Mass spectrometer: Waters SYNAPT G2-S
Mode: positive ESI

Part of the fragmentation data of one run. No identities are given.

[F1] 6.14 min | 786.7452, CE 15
786.7352;100%
764.9712;82%
778.1777;79%
774.2279;78%
783.5413;75%
189.9153;74%
780.7493;64%
779.8030;62%
746.6122;59%
776.6088;55%
708.3125;50%
725.0891;48%
774.5693;48%
762.2576;48%
769.0687;47%
690.5953;46%
354.6886;45%
682.7109;45%
524.7809;44%
460.1321;43%
736.3956;43%
120.0827;42%
84.0434;41%
779.7543;41%
783.1965;40%
680.2405;39%
784.9232;39%
598.8159;38%
755.4150;38%
102.0579;37%
585.5946;37%
747.9269;37%
710.3487;37%
762.7838;36%
137.0717;35%
623.3317;35%

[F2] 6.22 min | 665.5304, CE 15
86.0989;100%
650.9685;98%
110.0708;96%
482.2715;92%
120.0805;70%
655.3306;67%
84.0813;62%
292.1424;58%
660.6592;57%
162.1028;56%
482.7651;55%
583.2954;55%
183.1505;54%
480.2745;50%
469.5090;39%
432.6912;38%
630.6802;38%
129.1051;37%
466.2738;36%
419.2435;36%
357.1715;35%
349.1589;34%
614.3412;34%
643.9794;33%
221.1032;32%
605.3044;32%
205.2290;31%
629.7861;31%
660.3256;31%
206.0930;30%
473.2637;30%
234.0967;30%
316.1682;29%
618.0024;29%
464.2635;29%
636.8432;29%

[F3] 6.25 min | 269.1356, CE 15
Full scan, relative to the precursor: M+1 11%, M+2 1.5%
269.1350;100%
79.9019;54%
55.9015;48%
134.0417;48%
57.9466;46%
154.9185;44%
70.9323;43%
119.9634;41%
59.9022;39%
115.9178;36%
70.9371;34%
229.7769;31%
90.9184;28%
124.8311;28%
226.0125;28%
156.2056;26%
189.9675;26%
71.9015;26%
73.0564;25%
71.0661;25%
69.0943;23%
71.0332;23%
72.0066;22%
69.0547;22%
51.9528;21%
259.1775;21%
70.0363;20%
130.8843;20%
54.0710;19%
78.0656;19%
105.0133;18%
113.8456;18%
80.0944;18%
54.9845;18%
70.9598;18%
69.0417;18%

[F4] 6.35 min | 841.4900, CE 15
110.0719;100%
84.0817;100%
129.1037;84%
839.8913;75%
839.3311;72%
841.4807;70%
831.5654;68%
838.1938;64%
120.0817;61%
745.4568;59%
839.5121;55%
86.0965;53%
820.9754;53%
798.5234;52%
837.9806;45%
226.1186;45%
805.0157;45%
838.1815;45%
799.1462;41%
839.1106;41%
772.4174;40%
811.4449;37%
159.0924;37%
815.8510;37%
797.6675;36%
811.7529;36%
835.5307;35%
836.1284;35%

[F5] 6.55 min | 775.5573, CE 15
129.1019;100%
91.0550;98%
130.0507;87%
717.7921;82%
215.0722;80%
623.7245;72%
576.3046;70%
672.5629;68%
773.8935;68%
771.2736;62%
633.3553;61%
167.2109;61%
101.0699;60%
669.2129;58%
717.8916;58%
748.4174;58%
239.1512;55%
136.0756;55%
120.0802;54%
725.5008;54%
732.3928;53%
434.7141;51%
646.3522;50%
735.3457;49%
640.6690;48%
731.3758;48%
668.3566;48%
772.5147;47%
727.6395;46%
664.3678;45%
151.0874;45%
589.2244;43%
84.0801;42%
290.1607;41%
692.4290;41%
743.9053;41%

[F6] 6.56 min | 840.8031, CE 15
155.0045;100%
828.6869;94%
836.0567;93%
86.0980;92%
120.0806;92%
129.1030;85%
569.2881;73%
794.7517;68%
70.0654;64%
788.3265;56%
801.5390;56%
72.0819;55%
523.2762;54%
769.5165;53%
784.5740;52%
740.6999;48%
827.0903;47%
677.3438;46%
730.1824;45%
792.2145;45%
130.1053;45%
746.3523;45%
831.4483;41%
735.4991;39%
613.3221;38%
110.0728;37%
736.7773;37%
626.6647;37%
577.8085;36%
796.7201;36%
580.8229;36%
626.1567;34%
738.8006;33%
765.3940;33%
791.9235;33%
667.0908;32%

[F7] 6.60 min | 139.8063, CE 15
76.8910;100%
82.9674;62%
77.0235;57%
113.0310;50%
110.9067;48%
115.9115;43%
62.9912;41%
52.9495;40%
83.9459;39%
84.0193;39%
72.9342;39%
57.0639;38%
83.9964;35%
113.9609;31%
99.9651;31%
83.8781;30%
119.9538;27%
89.9846;27%
83.9142;27%
84.0635;26%
73.9651;26%
96.9263;25%
87.8641;25%
134.8547;24%
105.8910;23%
84.0269;23%
90.0047;23%
102.1165;22%
101.0105;22%
55.0460;21%
83.9688;20%
102.0428;20%
128.1043;20%
113.8630;20%
67.9923;20%
110.9839;20%

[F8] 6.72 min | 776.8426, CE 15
84.0811;100%
84.0450;84%
70.0661;66%
86.0967;65%
740.7131;62%
774.6390;58%
129.1025;56%
670.7843;54%
723.8770;48%
734.4813;48%
772.6857;48%
187.1451;47%
136.0762;47%
696.4977;47%
762.4720;47%
773.8730;45%
130.0507;44%
772.2193;43%
763.1091;42%
110.0720;42%
704.6133;41%
728.5234;39%
739.6613;39%
684.2415;39%
750.6987;38%
749.1844;37%
768.1257;37%
120.0805;37%
159.0923;36%
693.7950;36%
764.6990;35%
240.1314;35%
769.0681;34%
226.1157;34%
767.0447;34%
101.0699;33%

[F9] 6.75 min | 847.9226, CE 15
129.1035;100%
842.6516;86%
845.7937;79%
84.0818;78%
86.0973;71%
842.9146;63%
159.0920;59%
164.0213;55%
142.0516;53%
306.1723;52%
835.0216;51%
801.0345;50%
841.8193;48%
825.5820;47%
817.4024;47%
110.0724;45%
833.3736;45%
327.0069;44%
840.9488;43%
844.4861;43%
837.4327;43%
811.4294;43%
70.0653;42%
832.6172;42%
120.0811;42%
816.9882;41%
835.9514;39%
845.4967;38%
84.0449;37%
88.8897;37%
777.3323;37%
813.7553;35%
809.6984;35%
834.0894;34%
823.1793;33%
844.1412;33%

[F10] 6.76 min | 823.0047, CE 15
803.9855;100%
86.0971;96%
129.1024;95%
84.0447;66%
84.0814;65%
810.4578;57%
815.4086;56%
665.3452;54%
810.1205;52%
788.1395;50%
815.9209;50%
815.4442;49%
773.7172;48%
750.7449;47%
774.3016;46%
821.2654;42%
806.4829;42%
809.0490;41%
791.9267;41%
792.3988;41%
173.1286;40%
816.5323;39%
217.0824;38%
764.7075;38%
818.7164;38%
746.4472;37%
777.9520;37%
812.4233;37%
110.0713;37%
159.0915;37%
807.0505;36%
708.2206;36%
136.0771;36%
810.0905;35%
759.8344;35%
777.5022;35%

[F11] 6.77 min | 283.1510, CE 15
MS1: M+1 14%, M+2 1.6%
172.8610;100%
190.8763;92%
283.1497;81%
134.0980;78%
120.9955;62%
106.0637;60%
213.8920;57%
183.0766;52%
156.0782;51%
156.8673;49%
176.8617;48%
171.1519;45%
181.0866;45%
192.1367;45%
181.1043;40%
221.8705;40%
132.0264;38%
216.8900;38%
241.1278;38%
196.8907;35%
174.8626;32%
145.0990;29%
215.8952;29%
144.9593;28%
174.8673;26%
189.8666;25%
280.1106;25%
115.8673;23%
165.8992;23%
182.0826;23%
201.8572;23%
215.8857;23%
192.8703;22%

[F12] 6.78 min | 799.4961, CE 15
749.2846;100%
772.0380;80%
792.3270;73%
792.3946;68%
764.9803;62%
84.0812;58%
129.1027;57%
86.0965;54%
795.8288;53%
769.6761;47%
668.3734;47%
788.6777;46%
737.4957;44%
120.0807;42%
748.2875;41%
767.6076;41%
758.7366;40%
775.9255;37%
758.0634;36%
669.3638;36%
84.0451;35%
795.9171;35%
794.1183;34%
159.0931;34%
653.2601;33%
758.9281;32%
738.8771;31%
136.0761;30%
725.2227;30%
784.6433;29%
110.0717;29%
712.5857;28%
753.5739;28%
102.0541;28%
734.0330;27%
791.1926;27%

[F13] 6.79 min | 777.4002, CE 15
129.1026;100%
86.0977;88%
641.9380;73%
721.9788;67%
753.6235;67%
84.0458;61%
729.8626;57%
748.3080;57%
747.3959;54%
745.7451;50%
762.4489;47%
714.0721;44%
671.9748;43%
760.9428;43%
774.7691;41%
750.9082;41%
764.4255;40%
770.8405;39%
746.3113;39%
763.5617;38%
765.6658;38%
723.3781;38%
774.9944;38%
110.0696;37%
201.1234;37%
692.5643;37%
84.0814;36%
668.3348;36%
712.9026;35%
724.4627;35%
70.0654;34%
754.1224;34%
354.1809;34%
770.0609;33%
110.0741;33%
115.0871;30%

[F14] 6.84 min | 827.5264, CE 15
811.3882;100%
776.7151;89%
84.0815;76%
777.4324;75%
787.2974;73%
707.8257;70%
818.1953;66%
786.7394;63%
84.0452;58%
733.9062;57%
800.9175;57%
811.6635;56%
794.2914;54%
711.8026;51%
779.6018;50%
821.4744;50%
129.1032;49%
741.1074;49%
765.9517;47%
801.0234;46%
822.2198;46%
732.0490;46%
774.4243;45%
129.0660;44%
798.7732;43%
812.4789;43%
709.4853;42%
774.5532;41%
824.6596;40%
758.1913;38%
805.3245;38%
655.4821;38%
817.3079;38%
636.9785;38%
697.6697;38%
765.7442;38%

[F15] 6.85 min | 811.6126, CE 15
806.7205;100%
770.6833;96%
658.8696;89%
790.3542;89%
120.0817;83%
84.0446;79%
689.8408;77%
129.1016;76%
799.0123;73%
673.1797;71%
754.8933;68%
784.1252;68%
767.6754;67%
716.7445;66%
761.5473;65%
779.5834;55%
744.9830;55%
720.1887;54%
787.2943;54%
730.6668;52%
774.3831;49%
788.3280;49%
798.6288;48%
86.0996;47%
240.1001;46%
735.3771;46%
731.7564;45%
690.1221;44%
84.0809;43%
768.5715;42%
807.2659;42%
739.2516;41%
764.8135;41%
696.6912;40%
765.4055;39%
197.1310;39%

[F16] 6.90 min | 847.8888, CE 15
832.3528;100%
129.1027;87%
823.2768;85%
84.0817;84%
834.5987;83%
839.9634;79%
796.4966;78%
842.3470;78%
834.2475;77%
777.8512;74%
86.0967;72%
828.8511;69%
777.3273;68%
841.9167;65%
835.4417;64%
126.0664;63%
831.7103;61%
812.2737;60%
55.9145;59%
798.9579;57%
823.6912;56%
136.0770;56%
138.8172;56%
779.5700;54%
829.0337;54%
266.7977;53%
240.2757;53%
812.4167;52%
835.4074;50%
825.4569;49%
827.1909;49%
793.0524;49%
120.0805;48%
843.7132;47%
445.8249;47%
821.2239;46%

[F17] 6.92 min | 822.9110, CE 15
129.1030;100%
819.4962;82%
821.3386;75%
86.0967;71%
132.0823;70%
84.0811;66%
788.2299;63%
84.0451;62%
740.3790;51%
778.4600;48%
778.1534;47%
159.0914;46%
810.8662;46%
807.7078;46%
797.4949;45%
734.8929;45%
110.0717;45%
821.1837;42%
733.2748;42%
800.6304;42%
813.8358;42%
813.1170;40%
708.2127;40%
708.3580;40%
130.0500;39%
762.9360;38%
815.2231;38%
226.1201;38%
197.1286;37%
70.0651;37%
722.7484;37%
798.8377;37%
693.5007;36%
136.0750;34%
736.1832;34%
803.1055;32%

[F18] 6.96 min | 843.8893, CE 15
830.9227;100%
822.2813;90%
837.2766;73%
61.0279;62%
820.4312;59%
813.2889;59%
841.4706;52%
120.9998;51%
827.8499;51%
73.0947;48%
809.0534;45%
798.1768;43%
839.0498;41%
790.1401;38%
55.9324;37%
142.1710;36%
668.0872;34%
683.5214;33%
812.8256;33%
232.1706;32%
808.1988;31%
787.1597;31%
835.8312;28%
805.1232;28%
534.0284;28%
804.7453;28%
782.3970;27%
235.9569;27%
723.1541;26%
125.9760;26%
195.0778;24%
816.6770;24%
830.6042;24%
809.1539;22%
125.9199;22%
839.3719;22%

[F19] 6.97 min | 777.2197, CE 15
742.3336;100%
725.0441;100%
753.9966;74%
759.8954;63%
767.3958;63%
746.3882;58%
694.0392;57%
671.1424;53%
731.6947;52%
110.0707;48%
86.0958;46%
678.7317;46%
772.2418;45%
740.3877;44%
675.8665;42%
130.0681;41%
736.5626;41%
751.2805;40%
129.1029;40%
747.4991;40%
706.2396;38%
226.1180;35%
159.0919;34%
759.2225;34%
70.0657;33%
707.7795;33%
772.6924;33%
698.8651;32%
770.8929;32%
120.0829;31%
726.9995;31%
702.9534;30%
672.3421;30%
197.0606;29%
187.1449;28%
630.8132;28%

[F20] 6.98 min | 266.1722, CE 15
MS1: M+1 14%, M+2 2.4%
156.8902;100%
240.1754;44%
122.0721;33%
205.0796;33%
132.9036;27%
171.2161;26%
184.8827;26%
126.9840;25%
120.0838;23%
135.8711;22%
93.0043;20%
215.1211;20%
109.0288;18%
174.0968;17%
140.8929;16%
140.8989;16%
192.8963;14%
134.8927;14%
226.1106;14%
126.9710;13%
71.0521;13%
136.0642;12%
206.0553;11%
222.0040;10%

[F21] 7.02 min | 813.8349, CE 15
682.3825;100%
711.5898;77%
732.6486;71%
397.2337;66%
737.5801;65%
743.5765;63%
751.3701;58%
324.3787;56%
802.1645;56%
717.8708;55%
677.7092;51%
776.9895;49%
686.6783;47%
509.2276;47%
767.5694;46%
86.0983;44%
648.6646;43%
120.0833;43%
675.9793;40%
799.8635;40%
648.7948;39%
508.4711;36%
748.1521;36%
84.0466;36%
754.4251;35%
777.2117;34%
295.1401;33%
401.2729;32%
653.1517;32%
735.7448;32%
723.5884;32%
311.9784;30%
185.0927;30%
537.2832;30%
506.3198;29%
728.7070;29%

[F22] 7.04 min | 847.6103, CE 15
832.7254;100%
840.4988;81%
832.3150;60%
839.3416;60%
829.6179;55%
843.5261;54%
845.7683;46%
243.9737;46%
845.8361;46%
802.4926;44%
822.1693;44%
835.5748;44%
74.9432;43%
806.7023;42%
819.1661;42%
838.5113;41%
785.6425;41%
84.0808;40%
76.9727;38%
120.0811;36%
813.1771;35%
832.6563;35%
816.5388;34%
752.5214;34%
835.2871;33%
172.8852;33%
821.0786;32%
84.0446;32%
833.2238;32%
826.4564;31%
765.2108;29%
844.3135;29%
839.0261;29%
800.8952;28%
842.1588;28%
96.0650;28%

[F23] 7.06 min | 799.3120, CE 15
784.3450;100%
776.8463;62%
759.8840;59%
796.7159;41%
787.7886;38%
773.6746;37%
776.7014;36%
715.1783;34%
287.7701;34%
759.4197;32%
774.5383;31%
796.8926;31%
84.0448;30%
744.2748;30%
687.3690;29%
793.9272;27%
723.0012;27%
129.1010;26%
682.0328;26%
183.1134;25%
754.0388;25%
147.0789;22%
222.1227;22%
636.0661;22%
787.5615;22%
234.1276;21%
794.1586;21%
485.2311;20%
769.1262;20%
741.2725;20%
644.3273;17%
785.5814;17%
742.5125;17%
796.1152;17%
195.0773;17%
734.4013;16%

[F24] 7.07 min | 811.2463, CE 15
668.4563;100%
120.0803;89%
758.5226;89%
630.0012;87%
754.0086;73%
798.4914;73%
772.0252;63%
662.9905;61%
739.6448;57%
791.4180;57%
702.7657;51%
796.2036;50%
781.8613;49%
665.2054;48%
709.5137;48%
773.8849;47%
783.6496;46%
684.9849;45%
723.3806;45%
360.1701;44%
788.5850;44%
798.5245;40%
789.7526;38%
129.1027;37%
758.8968;36%
636.2973;35%
581.0851;35%
754.3560;35%
698.0208;33%
803.0579;33%
707.8539;31%
737.8496;31%
753.0526;31%
760.7433;31%
340.1903;30%
527.8689;30%

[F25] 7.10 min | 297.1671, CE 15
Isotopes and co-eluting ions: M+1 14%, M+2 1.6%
297.1660;100%
51.9793;18%
133.0552;18%
52.9701;11%
79.0701;10%
145.1774;10%
93.0379;9%
147.0575;9%
99.0350;8%
158.9807;8%
78.0187;8%
189.8357;8%
269.0650;8%
233.8333;8%
161.9902;7%
207.7590;7%
120.9105;7%
75.9700;7%
182.9007;7%
78.1102;7%
167.8589;6%
87.0357;6%
193.1606;6%
75.8941;6%
74.0840;6%
128.0735;6%
67.0230;6%
257.8030;6%
149.1909;6%
84.0590;6%
180.9794;6%
282.1026;6%
224.8119;5%
100.0779;5%
82.9218;5%
164.9451;5%

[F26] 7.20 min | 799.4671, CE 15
772.9048;100%
785.6179;77%
740.2632;63%
658.1016;57%
777.1461;56%
774.2230;49%
657.0609;47%
789.2220;43%
783.8919;37%
768.0671;34%
673.0555;33%
681.0573;32%
110.0736;32%
262.1223;31%
769.4910;29%
129.1023;29%
757.8770;27%
794.3115;26%
110.0699;25%
764.0522;24%
763.7112;24%
235.1197;22%
729.3736;22%
418.7990;22%
414.2003;20%
784.9381;20%
172.1106;20%
396.7099;20%
787.6243;19%
779.9043;18%
750.1144;18%
226.1164;17%
676.6901;17%
746.2215;17%
760.8768;17%
768.3235;17%

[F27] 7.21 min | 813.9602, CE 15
714.6408;100%
793.3843;71%
120.0821;68%
692.5048;68%
807.9214;59%
525.6248;53%
689.8583;53%
344.1909;51%
809.2119;51%
803.2314;50%
770.9621;50%
110.0751;48%
480.2846;47%
184.1407;46%
346.1481;46%
658.9841;46%
526.0361;44%
787.3512;43%
142.1079;41%
84.0813;40%
158.0946;40%
773.8733;40%
705.3979;40%
766.5690;38%
428.1501;35%
568.2801;35%
391.1649;35%
434.1375;35%
587.7966;35%
777.4315;35%
726.3788;34%
758.6650;34%
693.2810;33%
774.0894;33%
698.3343;32%
714.3842;32%

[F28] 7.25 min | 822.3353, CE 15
739.7694;100%
800.9348;92%
793.8355;85%
776.8994;72%
69.9346;71%
820.1644;70%
800.2161;65%
88.8857;60%
271.1047;58%
201.1450;55%
335.7902;55%
129.1028;54%
514.6663;51%
124.9921;51%
206.0605;51%
816.5865;47%
56.8977;45%
756.5376;43%
752.7194;40%
117.1104;36%
141.1283;35%
786.5509;34%
735.6237;34%
786.0942;34%
794.1500;34%
796.6113;33%
786.4767;33%
96.9421;32%
84.0414;32%
59.9707;32%
746.7289;32%
74.9088;31%
277.9303;31%
799.9271;31%
86.0973;30%
804.6427;30%

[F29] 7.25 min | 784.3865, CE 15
635.3261;100%
749.8531;100%
582.3148;90%
780.7866;73%
724.3538;64%
736.8062;61%
620.9772;53%
503.2963;48%
739.3569;45%
740.7209;45%
765.3151;44%
766.4285;41%
129.1039;39%
120.0802;38%
86.0969;38%
608.1108;37%
780.5922;37%
514.9044;36%
323.1306;36%
418.8111;33%
597.2143;33%
755.9985;33%
209.0988;28%
450.2638;28%
456.1738;28%
687.3479;27%
738.6834;27%
461.2598;26%
407.3291;25%
391.1947;24%
546.3008;24%
707.2002;24%
441.0711;24%
567.2856;24%
136.0739;23%
378.2307;22%

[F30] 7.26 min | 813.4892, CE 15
106.1235;100%
603.8666;52%
776.2897;52%
610.7883;49%
796.0180;39%
662.7386;38%
661.7056;37%
406.0345;36%
800.7567;36%
773.2060;36%
609.3248;36%
602.0900;33%
805.7554;32%
672.3389;31%
777.7426;30%
765.0112;30%
791.3997;29%
201.8677;29%
273.1592;27%
344.1099;27%
129.1038;27%
470.2298;27%
83.0585;26%
405.2259;26%
755.4743;26%
813.4799;26%
369.1881;26%
685.3449;24%
763.3881;24%
346.2221;23%
550.9213;23%
164.9204;22%
231.1478;22%
760.4260;22%
192.1039;22%
233.0915;22%

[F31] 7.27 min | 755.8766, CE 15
97.8967;100%
674.9234;36%
751.1132;32%
712.0141;32%
120.0795;29%
692.1843;26%
739.8692;23%
181.0632;22%
751.3748;20%
129.0666;19%
477.7278;18%
631.6428;18%
159.0899;18%
670.3095;18%
479.2339;17%
688.3898;17%
748.0341;17%
252.1324;16%
620.9444;16%
700.8177;16%
670.0289;15%
309.0905;14%
744.0560;14%
104.0549;14%
194.1337;14%
691.6735;14%
527.1558;13%
680.6685;13%
692.3267;13%
193.1189;13%
625.6333;13%
398.0574;12%
657.3189;12%
417.7069;12%
574.1445;12%
171.0771;12%

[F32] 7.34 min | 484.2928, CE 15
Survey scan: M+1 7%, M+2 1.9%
484.2925;100%
407.2917;3%
305.8326;2%
470.0423;2%
295.1381;2%
153.0038;2%
89.0605;2%
361.7028;2%
369.7610;2%
186.0929;2%
379.7715;2%
184.0725;2%
215.1449;2%
142.0757;2%
402.2509;1%
425.8127;1%
182.0804;1%
286.8690;1%
332.6897;1%
211.1530;1%
341.2829;1%
290.2079;1%
466.8872;1%
350.7697;1%
369.1308;1%
218.0781;1%
333.0924;1%
160.1180;1%
322.8748;1%
411.1394;1%
121.1030;1%
443.3205;1%
211.0643;1%
358.1729;1%
380.8920;1%
259.1161;1%

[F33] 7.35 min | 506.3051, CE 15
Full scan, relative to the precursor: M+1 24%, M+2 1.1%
506.3058;100%
137.0573;4%
492.9158;4%
448.2532;3%
293.2091;2%
391.8831;2%
434.4883;2%
275.0771;2%
328.3824;2%
488.1049;2%
494.3774;2%
132.1050;2%
280.1349;2%
490.2797;1%
306.1269;1%
354.8441;1%
166.0852;1%
196.1476;1%
294.2406;1%
203.7634;1%
353.9826;1%
353.3981;1%
424.8153;1%
440.3630;1%
455.5256;1%
147.0995;1%
347.0455;1%
435.2311;1%
491.2382;1%
272.7764;1%
316.8382;1%
358.9031;1%
444.8963;1%
450.6958;1%
388.3651;1%
205.0157;1%

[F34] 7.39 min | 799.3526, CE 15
786.2415;100%
765.6862;64%
718.4103;47%
647.4497;46%
72.9262;46%
632.9236;43%
140.8887;41%
76.0446;38%
200.1482;35%
82.8730;34%
216.1962;32%
101.8540;31%
116.9820;30%
266.0514;30%
80.9822;30%
85.0602;29%
791.4280;29%
91.0113;25%
566.6221;25%
747.0643;24%
557.3893;24%
284.0340;23%
97.0754;22%
717.9567;22%
141.0936;21%
62.9889;21%
708.7875;21%
697.3826;20%
295.2206;20%
779.0074;20%
750.9813;19%
450.8389;19%
78.0068;19%
675.3460;19%
110.0695;19%
201.1259;19%

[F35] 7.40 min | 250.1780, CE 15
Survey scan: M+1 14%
143.0868;100%
190.9345;100%
247.8321;98%
163.0063;67%
167.8642;67%
234.0732;67%
235.1553;62%
167.9166;59%
149.9087;57%
237.0501;53%
156.0901;50%
115.0546;50%
172.9882;47%
168.8598;45%
192.0444;45%
103.0563;40%
173.0862;40%
209.8727;40%
132.9069;38%
168.9052;38%
212.8825;38%
149.9954;36%
189.9422;36%
169.0758;34%
170.8675;34%
133.9122;34%
93.0694;33%
250.1779;31%
111.0531;31%
209.0881;29%
131.9198;28%
192.9329;28%
136.9924;27%
67.0408;27%
141.0786;26%

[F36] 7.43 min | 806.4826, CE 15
753.2590;100%
184.0750;89%
701.8777;40%
753.7521;35%
507.6900;32%
410.6818;32%
703.4059;32%
770.0776;30%
237.1201;30%
344.1425;30%
147.8996;29%
540.7783;29%
682.2960;29%
752.8843;29%
499.7859;27%
570.8131;27%
761.8846;27%
447.3840;27%
674.0238;27%
572.7880;26%
714.6378;26%
770.4553;26%
106.0530;25%
759.3836;24%
257.0938;24%
491.2645;24%
720.6177;24%
171.0752;23%
796.1593;23%
211.1525;22%
369.1684;22%
712.7366;22%
337.1974;21%
553.2940;21%
783.4721;21%
183.1138;20%

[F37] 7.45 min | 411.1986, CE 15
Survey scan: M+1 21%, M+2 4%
411.1989;100%
297.1624;2%
297.1724;2%
111.1453;2%
170.1119;2%
239.1971;1%
60.9366;1%
61.8916;1%
161.9228;1%
201.8192;1%
157.8993;1%
279.1521;1%
108.0490;1%
158.1578;1%
222.7668;1%
142.1147;1%
63.0586;1%
138.9822;1%
403.1753;1%
70.9183;1%
148.0346;1%
70.9081;1%
79.1125;1%
62.0379;1%
78.0212;1%
88.9953;1%
99.9539;1%
83.0804;1%
81.0372;1%
350.4166;1%
73.9480;1%
68.0353;1%
71.9336;1%
160.0703;1%
264.7117;1%
149.8217;1%

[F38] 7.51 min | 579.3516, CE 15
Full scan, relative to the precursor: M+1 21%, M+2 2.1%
579.3530;100%
163.0591;2%
545.4724;2%
538.3196;1%
435.3637;1%
576.5118;1%
489.4233;1%
362.7651;1%
417.4692;1%
135.9129;1%
453.6779;1%
566.3230;1%
422.2691;1%
458.8372;1%
480.1566;1%
539.0643;1%
444.4862;1%
428.7128;1%
73.0295;1%
384.2693;1%
393.0340;1%
113.0598;1%
237.1705;1%
473.2714;1%
538.7598;1%
563.2810;1%
564.4863;1%
193.1090;1%
155.0114;1%
379.0679;1%
491.2780;1%
523.3387;1%
552.8148;1%
576.6644;1%
184.8914;1%
271.1516;1%

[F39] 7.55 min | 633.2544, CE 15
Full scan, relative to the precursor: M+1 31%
486.8325;100%
434.2299;73%
350.1477;65%
578.7656;54%
370.6845;50%
574.6666;50%
569.6115;44%
579.7538;43%
516.1810;40%
353.1158;39%
600.8502;38%
411.2550;35%
483.1846;35%
554.7330;34%
158.9770;31%
609.6951;30%
512.4102;29%
633.2602;29%
430.1776;28%
586.4326;28%
447.2452;27%
514.1964;27%
555.1359;27%
609.8408;27%
387.8592;27%
376.9442;26%
173.0404;25%
307.8135;25%
333.1442;25%
284.1400;24%
301.1583;24%
466.4928;24%
558.0872;24%
90.9790;23%
221.9133;23%
299.7139;23%

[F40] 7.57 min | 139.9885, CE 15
98.9600;100%
100.9589;64%
128.0641;60%
99.9648;60%
115.0535;46%
57.9370;43%
106.0753;35%
100.9553;32%
60.9319;26%
129.0676;23%
128.0596;10%
